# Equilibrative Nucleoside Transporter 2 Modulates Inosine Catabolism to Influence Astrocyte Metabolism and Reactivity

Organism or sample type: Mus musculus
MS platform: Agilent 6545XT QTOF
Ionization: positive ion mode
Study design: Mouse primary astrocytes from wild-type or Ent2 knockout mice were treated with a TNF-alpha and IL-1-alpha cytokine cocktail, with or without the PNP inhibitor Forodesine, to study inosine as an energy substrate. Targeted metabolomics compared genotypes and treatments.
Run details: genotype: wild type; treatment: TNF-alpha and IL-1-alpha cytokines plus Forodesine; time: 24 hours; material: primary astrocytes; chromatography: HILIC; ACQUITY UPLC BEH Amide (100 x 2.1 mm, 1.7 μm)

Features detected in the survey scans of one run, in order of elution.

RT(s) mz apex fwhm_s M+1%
474 129.101 2.9e2 7 -
475 153.091 3.6e2 14 -
475 142.142 2.5e2 8 -
476 79.054 3.4e2 3 -
476 84.045 2.4e2 3 -
477 153.138 3.4e2 16 -
477 122.096 3.3e2 5 -
477 250.986 3.3e2 35 -
477 959.178 3.7e2 5 -
478 715.061 4.4e2 6 -
478 143.154 3.8e2 8 -
479 857.070 3.6e2 9 -
479 716.388 4.1e2 4 -
480 857.771 6.9e2 20 -
480 399.346 3.4e2 16 -
480 128.071 2.5e2 4 -
480 859.767 5.6e2 21 -
481 859.868 4.2e2 17 -
481 55.054 3.5e2 7 -
481 127.074 3.3e2 30 -
481 1074.457 6.2e2 21 -
481 956.962 5.1e2 24 -
481 716.642 4.8e2 5 -
481 113.115 4.6e2 24 -
481 1224.380 3.8e2 21 -
481 857.974 3.3e2 4 -
482 714.476 9.0e2 17 -
482 123.054 2.8e2 7 -
482 954.963 1.2e3 20 -
482 952.186 8.5e2 18 -
482 857.870 4.2e2 23 -
482 861.368 2.7e2 3 -
483 1071.584 1.5e3 17 -
483 1071.709 1.3e3 20 -
483 714.893 1.2e3 19 -
483 99.099 3.7e2 8 -
483 859.567 6.3e2 18 -
483 1224.523 4.7e2 17 -
483 783.512 4.3e2 6 -
483 1074.082 4.2e2 24 -
483 782.971 3.8e2 6 -
484 857.570 1.4e3 18 -
484 857.170 7.5e2 18 -
484 959.179 3.1e2 7 -
484 128.126 2.6e2 3 -
484 857.269 1.4e3 18 -
484 957.294 5.9e2 24 -
484 780.066 5.3e2 13 -
484 957.517 4.7e2 12 -
484 957.630 4.5e2 18 -
484 109.064 3.6e2 4 -
484 782.877 3.5e2 6 -
484 142.142 3.5e2 4 -
484 156.148 3.4e2 13 -
485 714.727 1.5e3 22 -
485 714.978 7.4e2 13 -
485 954.741 6.6e2 13 -
485 1074.332 6.1e2 21 -
485 859.466 4.7e2 14 -
485 1224.667 3.7e2 19 -
485 955.408 6.8e2 17 -
485 781.336 6.2e2 16 -
485 716.559 6.0e2 15 -
485 957.741 3.6e2 6 -
485 79.054 3.2e2 6 -
486 857.671 1.1e3 21 -
486 779.974 9.9e2 9 -
486 955.075 1.4e3 21 -
486 714.560 1.4e3 16 44
486 1071.334 1.1e3 23 88
486 781.427 8.5e2 26 -
486 1071.961 7.4e2 15 -
486 716.475 4.0e2 17 -
486 959.291 3.3e2 4 -
487 955.186 1.1e3 22 -
487 953.078 9.3e2 22 -
487 781.792 6.2e2 11 -
487 716.387 4.2e2 3 -
487 153.138 3.6e2 6 -
487 659.824 3.6e2 4 -
487 1076.203 3.5e2 12 -
487 661.438 2.8e2 5 -
487 956.517 2.8e2 3 -
488 857.470 1.5e3 21 -
488 955.297 8.2e2 21 -
488 1071.208 7.7e2 22 -
488 1074.207 7.0e2 21 -
488 859.667 5.2e2 15 -
488 956.627 4.5e2 26 -
488 781.882 7.8e2 6 -
488 781.700 7.6e2 24 -
488 819.247 4.3e2 9 -
488 153.091 3.5e2 15 -
488 130.159 3.4e2 8 -
489 779.245 9.5e2 11 -
489 953.189 6.6e2 28 -
489 909.827 5.8e2 8 -
489 956.848 5.4e2 26 -
489 957.073 4.7e2 10 107
489 857.068 4.4e2 6 -
